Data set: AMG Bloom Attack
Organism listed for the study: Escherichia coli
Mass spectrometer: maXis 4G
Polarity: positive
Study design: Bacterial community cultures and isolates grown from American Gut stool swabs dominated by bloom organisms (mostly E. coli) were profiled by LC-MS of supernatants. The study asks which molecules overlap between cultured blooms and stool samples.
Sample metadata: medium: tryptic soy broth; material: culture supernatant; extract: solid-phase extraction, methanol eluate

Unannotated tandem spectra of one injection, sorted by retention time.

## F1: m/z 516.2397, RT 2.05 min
86.0888 / 52; 87.0902 / 4; 118.0751 / 8; 129.0909 / 7; 143.1038 / 4; 171.0963 / 26; 175.0924 / 19; 226.0978 / 4; 244.1095 / 10; 244.1413 / 3; 288.1666 / 100; 289.1703 / 19; 329.1549 / 4; 345.1451 / 8

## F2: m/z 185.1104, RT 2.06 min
84.0368 / 1; 86.0876 / 37; 87.0904 / 2; 112.1005 / 6; 114.0790 / 7; 128.0470 / 1; 129.0563 / 1; 140.0939 / 12; 157.1184 / 18; 158.1213 / 2; 185.1104 / 100

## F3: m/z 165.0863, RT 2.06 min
80.0418 / 1; 82.0605 / 2; 107.0495 / 1; 121.0667 / 2; 122.0709 / 27; 123.0381 / 1; 123.0570 / 3; 123.0794 / 25; 133.0663 / 2; 147.0506 / 1; 147.0795 / 2; 148.0772 / 2; 150.0607 / 2; 165.0865 / 100

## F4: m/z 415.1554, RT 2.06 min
86.0874 / 6; 91.0445 / 10; 110.0587 / 7; 128.0954 / 6; 129.0888 / 7; 136.0621 / 100; 137.0639 / 11; 157.0793 / 6; 213.1023 / 15; 215.1158 / 6; 227.0921 / 32; 239.0789 / 12; 244.1166 / 16; 407.1625 / 13

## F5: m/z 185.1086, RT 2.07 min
86.0866 / 46; 87.0900 / 2; 112.1010 / 10; 113.0217 / 1; 114.0775 / 7; 128.0436 / 2; 140.0915 / 12; 141.0946 / 1; 157.1166 / 18; 158.1217 / 1; 174.0777 / 1; 185.1082 / 100

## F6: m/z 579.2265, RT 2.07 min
110.0590 / 25; 120.0346 / 35; 148.0262 / 20; 155.0751 / 19; 217.0947 / 31; 229.1303 / 61; 266.0961 / 26; 314.1376 / 100; 315.1393 / 18; 350.1007 / 46; 376.1496 / 39; 419.6745 / 29; 576.2372 / 42; 576.7415 / 30

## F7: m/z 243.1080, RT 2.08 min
84.0349 / 53; 86.0867 / 92; 120.0669 / 23; 129.0900 / 6; 130.0349 / 10; 131.0424 / 6; 141.0516 / 6; 147.0967 / 11; 169.1160 / 16; 197.1066 / 100; 198.1107 / 13; 217.1111 / 12; 225.0986 / 63; 226.1060 / 7

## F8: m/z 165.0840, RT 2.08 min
118.0533 / 1; 120.0647 / 1; 120.0870 / 1; 121.0608 / 2; 122.0699 / 27; 123.0775 / 19; 124.0841 / 2; 125.0598 / 1; 125.0882 / 1; 133.0615 / 2; 139.1173 / 1; 147.0299 / 1; 147.0751 / 2; 165.0850 / 100

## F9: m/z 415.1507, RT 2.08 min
76.0301 / 5; 86.0858 / 11; 91.0436 / 6; 110.0591 / 6; 119.0365 / 12; 128.0921 / 7; 136.0609 / 100; 137.0632 / 7; 213.1008 / 13; 227.0896 / 20; 239.0761 / 13; 244.1137 / 9; 273.1163 / 9; 407.1639 / 9

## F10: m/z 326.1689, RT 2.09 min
84.0698 / 17; 86.0859 / 52; 104.0402 / 15; 116.0564 / 100; 147.0949 / 10; 175.0690 / 12; 183.1276 / 85; 185.1430 / 67; 211.1189 / 71; 213.1346 / 30; 229.1268 / 22; 244.1374 / 16; 302.1138 / 10; 326.1688 / 11

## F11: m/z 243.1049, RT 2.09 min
84.0341 / 43; 84.0709 / 16; 85.0370 / 7; 86.0865 / 92; 120.0661 / 29; 129.0847 / 11; 130.0326 / 16; 130.0693 / 8; 197.1053 / 100; 198.1036 / 6; 217.1101 / 27; 225.0955 / 62; 226.1002 / 16; 243.1011 / 9

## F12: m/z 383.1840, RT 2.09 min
86.0857 / 23; 101.0587 / 24; 110.0579 / 87; 155.0734 / 41; 183.1269 / 31; 197.1048 / 36; 211.1192 / 20; 217.0923 / 33; 229.1270 / 30; 266.0939 / 35; 286.1426 / 100; 315.1155 / 37; 363.1341 / 68; 383.1839 / 24

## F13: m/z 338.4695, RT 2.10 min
84.0696 / 41; 110.0566 / 92; 120.0647 / 20; 129.0852 / 25; 130.0685 / 15; 147.0931 / 23; 217.1053 / 16; 226.0988 / 22; 240.0960 / 17; 244.1344 / 100; 245.1360 / 12; 266.1282 / 13; 274.1173 / 14; 312.1124 / 16

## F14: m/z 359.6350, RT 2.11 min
86.0854 / 28; 104.0377 / 14; 106.0358 / 51; 112.0717 / 13; 183.1002 / 19; 183.1261 / 14; 188.0702 / 71; 200.1257 / 24; 202.0664 / 28; 213.0598 / 15; 272.0999 / 100; 273.1030 / 14; 293.1247 / 15; 315.1364 / 77

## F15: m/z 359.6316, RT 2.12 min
86.0843 / 27; 104.0374 / 14; 106.0350 / 43; 112.0709 / 15; 183.0972 / 18; 183.1233 / 17; 188.0683 / 57; 200.1238 / 31; 202.0634 / 28; 213.0594 / 14; 227.0825 / 15; 272.0976 / 93; 293.1217 / 13; 315.1339 / 100

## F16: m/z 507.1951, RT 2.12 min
84.0684 / 10; 110.0556 / 40; 120.0646 / 3; 129.0845 / 11; 147.0917 / 5; 226.1243 / 5; 244.1315 / 29; 245.1344 / 3; 266.1256 / 10; 377.1432 / 4; 395.1497 / 4; 438.6757 / 4; 488.2234 / 3; 507.1954 / 100

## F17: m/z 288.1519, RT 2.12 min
84.0326 / 14; 86.0842 / 100; 106.0345 / 8; 118.0689 / 9; 120.0630 / 24; 129.0835 / 11; 130.0473 / 9; 143.0976 / 7; 157.0776 / 4; 171.0899 / 18; 175.0840 / 17; 217.0534 / 4; 245.0949 / 9; 288.1520 / 7

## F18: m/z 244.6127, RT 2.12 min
84.0323 / 49; 84.0691 / 47; 86.0842 / 100; 120.0641 / 52; 129.0847 / 16; 130.0326 / 14; 130.0668 / 21; 147.0907 / 33; 158.0756 / 13; 197.1015 / 65; 198.1083 / 15; 217.1034 / 57; 225.0895 / 64; 226.1227 / 14

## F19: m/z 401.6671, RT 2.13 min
84.0678 / 44; 129.0826 / 20; 130.0301 / 14; 136.0548 / 26; 147.0544 / 30; 181.1066 / 11; 227.0693 / 15; 233.0928 / 7; 244.0930 / 100; 245.0960 / 10; 261.0843 / 10; 281.1563 / 11; 299.1626 / 25; 396.2008 / 11

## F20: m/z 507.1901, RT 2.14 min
84.0676 / 11; 110.0544 / 46; 129.0828 / 13; 130.0663 / 4; 147.0901 / 5; 155.0690 / 4; 226.1203 / 4; 244.1295 / 29; 245.1325 / 4; 248.1143 / 4; 266.1223 / 10; 377.1383 / 6; 488.2158 / 3; 507.1899 / 100

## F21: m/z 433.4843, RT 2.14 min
84.0317 / 23; 86.0833 / 20; 101.0553 / 19; 110.0542 / 48; 193.0791 / 15; 207.0927 / 12; 217.0861 / 47; 221.0702 / 36; 285.0590 / 23; 296.1167 / 20; 314.1245 / 22; 388.1112 / 100; 389.1121 / 20; 413.0992 / 13

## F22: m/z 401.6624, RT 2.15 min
84.0669 / 42; 129.0814 / 18; 130.0286 / 12; 136.0537 / 20; 147.0527 / 30; 181.1044 / 10; 227.0661 / 16; 233.0910 / 8; 244.0904 / 100; 245.0930 / 10; 261.0818 / 10; 281.1521 / 8; 299.1602 / 24; 396.1982 / 11

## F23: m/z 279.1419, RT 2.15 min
84.0298 / 8; 84.0670 / 42; 86.0823 / 31; 116.0517 / 100; 117.0539 / 6; 129.0813 / 80; 183.1191 / 5; 185.1344 / 6; 197.1318 / 4; 208.1233 / 7; 212.1062 / 6; 230.1131 / 29; 256.1251 / 9; 270.1430 / 5

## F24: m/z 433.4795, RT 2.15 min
84.0306 / 17; 86.0829 / 14; 101.0545 / 19; 110.0531 / 35; 217.0836 / 45; 221.0677 / 26; 285.0559 / 20; 296.1125 / 14; 310.0935 / 13; 314.1210 / 20; 374.1108 / 13; 388.1068 / 100; 389.1089 / 13; 413.0962 / 12

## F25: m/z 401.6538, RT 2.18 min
84.0651 / 29; 129.0784 / 13; 130.0261 / 9; 136.0507 / 26; 147.0496 / 27; 181.1004 / 6; 227.0619 / 15; 233.0865 / 7; 244.0849 / 100; 245.0874 / 10; 261.0768 / 9; 281.1469 / 7; 299.1535 / 22; 396.1885 / 10

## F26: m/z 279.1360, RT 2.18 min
84.0290 / 5; 84.0647 / 38; 86.0802 / 23; 116.0490 / 100; 117.0519 / 6; 120.0588 / 4; 129.0781 / 57; 130.0809 / 4; 185.1328 / 4; 197.1297 / 4; 208.1202 / 5; 212.1002 / 5; 230.1081 / 30; 256.1206 / 10

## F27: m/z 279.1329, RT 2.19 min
84.0285 / 4; 84.0641 / 37; 86.0795 / 28; 110.0482 / 7; 116.0479 / 100; 117.0497 / 6; 120.0582 / 13; 121.0608 / 5; 129.0771 / 59; 130.0799 / 6; 183.1167 / 6; 230.1053 / 28; 256.1172 / 9; 270.1235 / 5

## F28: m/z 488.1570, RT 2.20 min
86.0794 / 19; 120.0570 / 64; 130.0250 / 14; 147.0479 / 29; 216.0809 / 18; 217.0919 / 67; 244.0818 / 95; 245.0811 / 100; 263.0550 / 14; 291.1151 / 14; 341.1165 / 83; 342.1184 / 18; 486.1984 / 28; 488.1578 / 100

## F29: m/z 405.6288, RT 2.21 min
91.0353 / 8; 119.0245 / 8; 120.0564 / 7; 129.0755 / 12; 130.0231 / 6; 136.0478 / 100; 137.0509 / 10; 147.0139 / 11; 147.0462 / 12; 181.0609 / 14; 244.0794 / 50; 245.0821 / 8; 292.0704 / 6; 391.1180 / 9

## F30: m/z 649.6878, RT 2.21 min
110.0479 / 11; 217.0742 / 33; 221.0585 / 16; 235.0713 / 10; 285.0447 / 15; 314.1074 / 100; 315.1109 / 15; 349.0927 / 7; 363.1056 / 10; 413.0763 / 12; 493.1373 / 24; 541.6534 / 12; 542.1540 / 8; 649.6869 / 76

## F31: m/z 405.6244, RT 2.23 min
84.0620 / 15; 86.0777 / 30; 91.0348 / 13; 110.0473 / 11; 119.0234 / 13; 120.0546 / 34; 129.0747 / 21; 136.0461 / 100; 147.0118 / 13; 147.0435 / 16; 180.0378 / 11; 181.0582 / 17; 233.1155 / 28; 244.0775 / 50

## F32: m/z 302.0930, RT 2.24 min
84.0250 / 62; 86.0766 / 13; 98.0377 / 12; 130.0205 / 77; 136.0445 / 80; 147.0428 / 24; 169.0963 / 44; 197.0846 / 100; 215.0803 / 16; 227.0515 / 39; 233.0763 / 37; 244.0748 / 81; 245.0749 / 11; 261.0659 / 30

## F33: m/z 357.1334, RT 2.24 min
84.0252 / 58; 84.0616 / 41; 86.0769 / 100; 102.0313 / 29; 115.0607 / 24; 129.0729 / 94; 130.0206 / 29; 148.0271 / 82; 213.0996 / 19; 226.0681 / 79; 227.0946 / 17; 261.0854 / 18; 339.1266 / 34; 342.1731 / 18

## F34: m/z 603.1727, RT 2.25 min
130.0187 / 5; 136.0433 / 9; 147.0417 / 13; 169.0940 / 8; 197.0825 / 11; 227.0492 / 3; 233.0739 / 5; 244.0721 / 77; 245.0747 / 9; 360.1080 / 7; 407.0973 / 14; 408.1004 / 3; 504.1283 / 8; 603.1733 / 100

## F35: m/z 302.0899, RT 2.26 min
84.0246 / 37; 86.0763 / 100; 127.0931 / 16; 130.0186 / 48; 136.0431 / 57; 147.0423 / 15; 169.0945 / 19; 183.0690 / 32; 187.0643 / 24; 197.0823 / 63; 227.0498 / 26; 233.0749 / 22; 244.0708 / 63; 261.0618 / 18

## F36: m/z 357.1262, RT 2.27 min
84.0233 / 52; 84.0597 / 34; 86.0750 / 100; 102.0294 / 30; 115.0571 / 19; 129.0706 / 85; 130.0174 / 33; 148.0238 / 79; 198.0755 / 17; 213.0951 / 20; 226.0630 / 79; 261.0812 / 23; 339.1184 / 31; 342.1665 / 19

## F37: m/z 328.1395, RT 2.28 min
86.0735 / 5; 139.0865 / 5; 167.0749 / 2; 169.0908 / 10; 183.1042 / 3; 195.0640 / 7; 197.0783 / 13; 229.0966 / 100; 230.0992 / 10; 328.1395 / 20

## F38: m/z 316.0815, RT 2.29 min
86.0731 / 6; 104.0249 / 18; 112.0566 / 13; 183.0755 / 12; 188.0447 / 23; 197.0754 / 7; 200.0978 / 17; 201.0704 / 21; 213.0313 / 10; 227.0528 / 8; 229.0943 / 38; 255.0427 / 6; 272.0636 / 100; 273.0659 / 12

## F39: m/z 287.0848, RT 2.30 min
112.0569 / 14; 113.0397 / 4; 116.0393 / 100; 120.0485 / 15; 127.0523 / 15; 142.0596 / 33; 155.0396 / 8; 156.0536 / 4; 157.0665 / 5; 169.0631 / 14; 186.0854 / 21; 197.0515 / 5; 214.0728 / 63; 215.0760 / 6

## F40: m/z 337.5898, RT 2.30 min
84.0214 / 7; 115.0550 / 2; 130.0152 / 15; 136.0389 / 13; 143.0796 / 70; 144.0820 / 4; 147.0369 / 20; 171.0670 / 15; 227.0419 / 12; 233.0667 / 20; 244.0642 / 100; 245.0665 / 9; 261.0539 / 16; 268.0933 / 4

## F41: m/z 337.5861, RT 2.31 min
84.0208 / 8; 115.0544 / 3; 130.0137 / 17; 136.0377 / 15; 143.0780 / 72; 144.0812 / 3; 147.0355 / 20; 171.0650 / 16; 227.0400 / 12; 233.0644 / 21; 244.0615 / 100; 245.0639 / 10; 261.0518 / 12; 268.0908 / 4

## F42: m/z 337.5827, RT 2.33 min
84.0196 / 7; 120.0448 / 5; 130.0114 / 16; 136.0356 / 12; 143.0765 / 81; 144.0789 / 5; 147.0343 / 19; 171.0637 / 20; 227.0377 / 14; 233.0621 / 20; 244.0595 / 100; 245.0622 / 7; 261.0482 / 14; 268.0888 / 4

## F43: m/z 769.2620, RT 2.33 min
127.0502 / 7; 155.0364 / 12; 169.0844 / 3; 215.0775 / 57; 216.0801 / 7; 272.0824 / 18; 273.0864 / 3; 280.0375 / 2; 385.1345 / 100; 386.1372 / 20; 387.1405 / 2; 730.1217 / 3; 766.1318 / 4

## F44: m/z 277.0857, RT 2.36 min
84.0179 / 42; 84.0545 / 11; 86.0694 / 65; 130.0099 / 42; 147.0316 / 22; 169.0817 / 20; 183.0924 / 37; 190.0795 / 11; 197.0654 / 14; 211.0794 / 100; 212.0830 / 8; 215.0719 / 6; 227.0330 / 28; 244.0538 / 51

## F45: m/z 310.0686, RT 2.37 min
84.0536 / 14; 104.0192 / 78; 106.0142 / 4; 120.0421 / 13; 129.0606 / 10; 130.0440 / 10; 147.0657 / 17; 199.0512 / 4; 217.0641 / 17; 226.0828 / 9; 244.0881 / 100; 245.0545 / 12; 245.0680 / 12; 286.0744 / 9

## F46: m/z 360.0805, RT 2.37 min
86.0685 / 5; 104.0193 / 20; 116.0329 / 6; 120.0421 / 5; 128.0648 / 3; 181.0393 / 4; 201.0411 / 8; 217.0648 / 13; 229.0272 / 11; 229.0819 / 100; 230.0835 / 10; 245.0497 / 10; 263.0559 / 4; 360.0804 / 32

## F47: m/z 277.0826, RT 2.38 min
84.0174 / 51; 84.0538 / 10; 86.0688 / 88; 115.0475 / 7; 130.0088 / 57; 136.0319 / 7; 147.0302 / 20; 169.0800 / 21; 183.0910 / 40; 190.0777 / 6; 197.0659 / 13; 211.0767 / 100; 227.0311 / 24; 244.0517 / 53

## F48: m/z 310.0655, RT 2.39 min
84.0528 / 17; 101.0740 / 5; 104.0182 / 78; 120.0410 / 17; 129.0588 / 12; 130.0438 / 12; 147.0641 / 21; 217.0623 / 18; 226.0807 / 12; 244.0858 / 100; 245.0488 / 13; 245.0801 / 11; 286.0720 / 8; 310.0661 / 5

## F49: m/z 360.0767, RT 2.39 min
86.0676 / 6; 104.0186 / 19; 116.0322 / 8; 120.0407 / 9; 132.0576 / 3; 200.0741 / 7; 201.0403 / 10; 217.0620 / 22; 229.0256 / 12; 229.0797 / 100; 230.0826 / 9; 245.0482 / 15; 263.0529 / 5; 360.0771 / 36

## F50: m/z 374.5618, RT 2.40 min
84.0154 / 7; 84.0520 / 8; 102.0202 / 7; 104.0174 / 8; 120.0394 / 7; 147.0630 / 14; 167.0248 / 65; 185.0293 / 33; 215.0124 / 11; 217.0602 / 18; 226.0785 / 9; 233.0164 / 39; 244.0830 / 100; 245.0663 / 12

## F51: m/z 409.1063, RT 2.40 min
83.0315 / 19; 86.0675 / 11; 139.0753 / 72; 140.0791 / 8; 153.0495 / 12; 167.0612 / 46; 168.0643 / 5; 169.0757 / 7; 195.0468 / 100; 196.0494 / 8; 197.0616 / 9; 215.0659 / 42; 216.0676 / 4; 298.0745 / 16

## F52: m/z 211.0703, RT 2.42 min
86.0660 / 9; 98.0246 / 3; 114.0518 / 5; 138.0797 / 5; 153.0113 / 2; 154.0196 / 11; 155.0233 / 2; 155.0997 / 2; 166.0629 / 1; 183.0854 / 9; 184.0890 / 1; 194.0529 / 1; 195.0225 / 4; 211.0704 / 100

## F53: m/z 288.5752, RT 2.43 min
86.0650 / 28; 95.0259 / 4; 110.0312 / 100; 111.0344 / 6; 116.0284 / 85; 117.0315 / 4; 138.0167 / 3; 161.0499 / 4; 178.0700 / 23; 206.0537 / 3; 223.0752 / 43; 224.0763 / 5; 251.0604 / 50; 252.0632 / 6

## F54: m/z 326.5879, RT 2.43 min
84.0137 / 8; 86.0649 / 38; 130.0026 / 15; 147.0233 / 24; 169.0726 / 23; 185.0986 / 45; 186.1011 / 5; 197.0576 / 17; 211.0685 / 5; 213.0838 / 19; 227.0205 / 15; 244.0416 / 100; 245.0448 / 11; 310.1017 / 15

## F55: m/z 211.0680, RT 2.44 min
86.0652 / 13; 87.0687 / 1; 98.0247 / 6; 114.0502 / 4; 127.0404 / 1; 138.0772 / 6; 139.0840 / 1; 153.0115 / 1; 154.0177 / 11; 155.0232 / 1; 155.0998 / 2; 183.0835 / 9; 184.0874 / 1; 211.0681 / 100

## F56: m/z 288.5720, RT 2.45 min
83.0291 / 4; 86.0644 / 26; 95.0246 / 3; 110.0302 / 100; 111.0332 / 6; 116.0271 / 76; 117.0302 / 4; 138.0142 / 5; 161.0498 / 4; 178.0679 / 26; 223.0726 / 42; 224.0750 / 4; 251.0576 / 46; 252.0609 / 5

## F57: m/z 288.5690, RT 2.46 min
83.0285 / 3; 86.0633 / 24; 95.0234 / 3; 110.0289 / 100; 111.0313 / 6; 116.0260 / 71; 117.0283 / 3; 138.0134 / 3; 161.0475 / 4; 178.0659 / 27; 223.0703 / 37; 224.0728 / 4; 251.0547 / 42; 252.0579 / 5

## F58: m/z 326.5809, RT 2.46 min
84.0114 / 7; 86.0632 / 36; 129.9998 / 16; 147.0202 / 24; 169.0688 / 23; 185.0944 / 47; 186.0967 / 4; 197.0528 / 16; 211.0632 / 4; 213.0786 / 19; 227.0164 / 17; 244.0361 / 100; 245.0384 / 9; 310.0936 / 14

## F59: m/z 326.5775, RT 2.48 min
84.0110 / 9; 86.0622 / 43; 128.0567 / 22; 129.9979 / 17; 147.0189 / 24; 169.0675 / 26; 185.0924 / 50; 197.0514 / 18; 211.0620 / 6; 213.0760 / 20; 227.0142 / 19; 244.0338 / 100; 245.0367 / 13; 310.0913 / 18

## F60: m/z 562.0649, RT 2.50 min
104.0102 / 13; 130.0332 / 11; 141.0090 / 3; 157.0327 / 3; 175.0374 / 8; 183.0753 / 2; 185.0174 / 13; 203.0205 / 7; 229.0626 / 100; 230.0652 / 11; 316.0066 / 10; 360.0510 / 15; 361.0560 / 3; 562.0630 / 3

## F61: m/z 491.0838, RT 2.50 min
136.0192 / 26; 137.0217 / 2; 229.0604 / 100; 230.0629 / 12; 235.0474 / 10; 263.0303 / 5; 344.0401 / 2

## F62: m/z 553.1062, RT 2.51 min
86.0603 / 9; 125.0191 / 6; 167.0115 / 9; 183.0724 / 8; 184.0328 / 8; 211.0581 / 10; 212.0152 / 18; 229.0607 / 44; 244.0277 / 9; 309.0176 / 14; 325.0535 / 20; 343.0572 / 11; 440.0685 / 17; 553.1065 / 100

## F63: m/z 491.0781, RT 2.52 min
120.0297 / 4; 136.0178 / 25; 217.0420 / 2; 229.0578 / 100; 230.0604 / 11; 235.0450 / 10; 245.0244 / 3; 263.0276 / 7; 344.0355 / 7; 374.0132 / 2

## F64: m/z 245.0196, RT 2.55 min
86.0582 / 2; 98.0162 / 6; 120.0266 / 36; 121.0303 / 2; 125.0154 / 2; 130.9884 / 2; 148.0101 / 2; 152.9972 / 6; 154.0045 / 44; 155.0093 / 3; 172.0366 / 6; 217.0374 / 12; 218.0416 / 3; 245.0195 / 100

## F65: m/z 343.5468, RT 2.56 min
86.0572 / 18; 112.0359 / 17; 116.0176 / 18; 120.0261 / 10; 127.0297 / 16; 142.0331 / 40; 156.0224 / 22; 169.0314 / 23; 183.0643 / 9; 186.0504 / 20; 214.0328 / 37; 229.0507 / 100; 230.0536 / 10; 311.0441 / 9

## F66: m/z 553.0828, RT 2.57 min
86.0572 / 6; 141.0369 / 2; 155.0469 / 4; 183.0293 / 2; 200.0486 / 12; 228.0313 / 6; 229.0501 / 27; 230.0545 / 3; 325.0394 / 5; 326.0596 / 100; 327.0625 / 17; 328.0656 / 2; 553.0836 / 4

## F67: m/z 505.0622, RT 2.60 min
86.0553 / 6; 136.0105 / 18; 229.0459 / 100; 230.0048 / 7; 230.0479 / 11; 249.0416 / 10; 277.0240 / 4

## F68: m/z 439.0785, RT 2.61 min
86.0542 / 34; 116.0137 / 19; 183.0604 / 44; 184.0626 / 5; 211.0416 / 100; 212.0443 / 12; 213.0549 / 5; 229.0432 / 33; 230.0455 / 4; 324.0710 / 59; 325.0736 / 10; 326.0489 / 35; 327.0514 / 5; 439.0782 / 73

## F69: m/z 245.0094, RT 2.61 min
98.0121 / 12; 103.0023 / 2; 120.0219 / 56; 121.0262 / 5; 125.0089 / 1; 130.9867 / 1; 137.0035 / 2; 148.0042 / 2; 152.9923 / 4; 153.9982 / 33; 155.0009 / 2; 172.0293 / 4; 217.0272 / 9; 245.0095 / 100

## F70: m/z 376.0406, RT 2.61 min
86.0537 / 11; 110.0172 / 5; 116.0141 / 5; 120.0220 / 48; 136.0087 / 6; 185.0737 / 9; 197.0312 / 5; 217.0285 / 28; 229.0433 / 100; 230.0459 / 11; 245.0079 / 19; 263.0139 / 6; 343.0269 / 5; 376.0424 / 31

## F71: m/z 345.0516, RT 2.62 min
86.0537 / 27; 110.0170 / 100; 116.0137 / 39; 137.9976 / 6; 165.9790 / 11; 178.0463 / 33; 183.0598 / 6; 223.0462 / 53; 224.0495 / 7; 229.0422 / 53; 230.0438 / 7; 234.0088 / 6; 251.0270 / 74; 252.0300 / 8

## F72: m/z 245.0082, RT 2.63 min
98.0123 / 8; 103.0045 / 2; 111.9719 / 2; 120.0215 / 46; 121.0240 / 2; 126.0139 / 3; 152.9924 / 6; 153.9978 / 35; 155.0021 / 3; 172.0254 / 4; 197.0365 / 3; 200.0102 / 2; 217.0285 / 10; 245.0084 / 100

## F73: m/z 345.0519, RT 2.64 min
86.0540 / 30; 110.0169 / 100; 116.0136 / 32; 137.9989 / 8; 165.9796 / 11; 178.0464 / 38; 183.0585 / 6; 217.0424 / 7; 223.0462 / 51; 224.0488 / 6; 229.0424 / 51; 234.0099 / 6; 251.0268 / 73; 252.0285 / 10

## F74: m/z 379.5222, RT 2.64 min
84.0031 / 31; 102.0047 / 62; 118.0280 / 100; 120.0213 / 62; 143.0470 / 70; 171.0291 / 53; 199.0107 / 30; 217.0267 / 94; 226.9915 / 54; 229.0067 / 35; 245.0071 / 76; 268.0355 / 54; 326.0112 / 26; 344.0136 / 98

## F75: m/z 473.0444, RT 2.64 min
86.0536 / 2; 120.0221 / 8; 217.0270 / 17; 218.0301 / 2; 229.0424 / 100; 230.0449 / 11; 245.0079 / 12; 376.0387 / 7; 473.0448 / 8

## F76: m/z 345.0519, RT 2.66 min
86.0539 / 32; 110.0166 / 100; 111.0191 / 5; 116.0125 / 41; 165.9806 / 10; 178.0477 / 34; 183.0581 / 8; 217.0447 / 7; 223.0466 / 49; 229.0430 / 54; 230.0439 / 5; 234.0085 / 8; 251.0279 / 86; 252.0306 / 10

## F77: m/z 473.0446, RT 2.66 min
86.0537 / 3; 120.0219 / 10; 183.0614 / 2; 217.0270 / 17; 218.0306 / 2; 229.0424 / 100; 230.0458 / 13; 231.0485 / 2; 245.0085 / 13; 263.0089 / 2; 376.0390 / 8; 473.0428 / 6

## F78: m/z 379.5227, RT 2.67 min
84.0020 / 25; 102.0044 / 54; 118.0287 / 100; 120.0214 / 40; 143.0465 / 67; 171.0290 / 55; 199.0090 / 33; 217.0279 / 94; 226.9911 / 61; 229.0047 / 40; 245.0085 / 71; 268.0333 / 68; 326.0144 / 23; 344.0136 / 92

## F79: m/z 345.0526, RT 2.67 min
86.0538 / 24; 110.0167 / 100; 116.0135 / 39; 147.0051 / 8; 165.9798 / 15; 178.0472 / 28; 223.0462 / 34; 224.0479 / 8; 229.0425 / 57; 234.0101 / 9; 244.0094 / 11; 251.0264 / 69; 252.0285 / 7; 255.0469 / 11

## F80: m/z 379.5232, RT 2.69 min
86.0532 / 29; 102.0051 / 42; 116.0146 / 34; 118.0283 / 100; 120.0216 / 62; 143.0472 / 45; 171.0295 / 38; 183.0251 / 28; 217.0283 / 62; 226.9925 / 78; 229.0444 / 34; 245.0087 / 81; 268.0352 / 54; 344.0136 / 79

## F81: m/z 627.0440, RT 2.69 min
120.0224 / 7; 127.0242 / 13; 155.0054 / 25; 183.0590 / 5; 217.0278 / 13; 229.0428 / 44; 230.0470 / 5; 245.0076 / 6; 286.0362 / 15; 383.0420 / 62; 384.0446 / 13; 399.0060 / 5; 530.0385 / 6; 627.0436 / 100

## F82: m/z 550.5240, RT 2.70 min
120.0222 / 5; 132.9960 / 5; 136.0092 / 29; 155.0057 / 19; 183.0603 / 11; 212.9829 / 10; 217.0283 / 15; 230.0013 / 100; 231.0027 / 10; 235.0293 / 16; 245.0087 / 10; 263.0109 / 8; 337.0589 / 14; 365.0407 / 17

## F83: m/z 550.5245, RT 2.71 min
120.0219 / 5; 127.0245 / 6; 136.0089 / 29; 155.0056 / 18; 183.0597 / 10; 212.9838 / 8; 217.0280 / 14; 230.0019 / 100; 231.0039 / 11; 235.0302 / 17; 245.0101 / 9; 263.0114 / 8; 337.0597 / 12; 365.0409 / 16

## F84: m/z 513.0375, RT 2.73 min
84.0031 / 8; 120.0219 / 15; 125.9934 / 5; 171.0662 / 30; 195.0180 / 6; 199.0475 / 15; 217.0278 / 14; 226.9925 / 9; 244.9949 / 100; 245.9973 / 12; 342.0157 / 12; 344.0156 / 5; 455.0447 / 12; 472.0615 / 5

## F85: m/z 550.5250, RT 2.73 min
120.0220 / 5; 136.0094 / 29; 155.0057 / 18; 183.0601 / 11; 212.9832 / 10; 217.0274 / 13; 230.0020 / 100; 231.0035 / 11; 235.0302 / 17; 245.0095 / 8; 263.0115 / 7; 337.0599 / 13; 360.0167 / 5; 365.0414 / 17

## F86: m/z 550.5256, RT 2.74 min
120.0219 / 9; 136.0085 / 27; 155.0057 / 19; 183.0601 / 12; 212.9840 / 10; 217.0283 / 15; 230.0018 / 100; 231.0024 / 14; 235.0310 / 16; 245.0063 / 12; 263.0125 / 10; 337.0598 / 13; 365.0413 / 19; 366.0462 / 7

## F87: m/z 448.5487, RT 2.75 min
84.0028 / 28; 86.0548 / 31; 101.0213 / 11; 116.0142 / 100; 120.0223 / 45; 171.0662 / 46; 195.0189 / 18; 199.0468 / 17; 217.0290 / 26; 226.9922 / 21; 229.0432 / 7; 245.0108 / 12; 342.0141 / 24; 427.0588 / 10

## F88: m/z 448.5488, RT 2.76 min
84.0032 / 24; 86.0547 / 22; 98.0124 / 12; 101.0210 / 17; 116.0135 / 100; 120.0215 / 49; 136.0081 / 16; 171.0653 / 49; 199.0489 / 27; 217.0281 / 28; 226.9942 / 20; 229.0428 / 18; 245.0109 / 13; 342.0156 / 25

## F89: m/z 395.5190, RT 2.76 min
86.0547 / 53; 110.0180 / 28; 116.0136 / 45; 120.0219 / 54; 136.0085 / 77; 145.0050 / 38; 202.9833 / 20; 216.9920 / 56; 228.9856 / 43; 229.0434 / 100; 233.0161 / 22; 245.0116 / 23; 260.9997 / 25; 383.0467 / 26

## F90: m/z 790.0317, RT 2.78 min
120.0223 / 7; 127.0238 / 5; 136.0095 / 13; 155.0063 / 11; 217.0280 / 7; 229.0438 / 25; 230.0467 / 4; 233.0152 / 7; 245.0103 / 4; 260.9973 / 5; 286.0366 / 11; 383.0437 / 17; 530.0427 / 4; 790.0317 / 100

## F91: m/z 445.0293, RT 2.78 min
116.0139 / 10; 120.0215 / 11; 127.0247 / 13; 136.0097 / 100; 155.0067 / 16; 217.0288 / 28; 229.0444 / 63; 235.0302 / 66; 245.0102 / 25; 263.0127 / 22; 286.0384 / 15; 383.0433 / 64; 384.0461 / 11; 399.0092 / 30
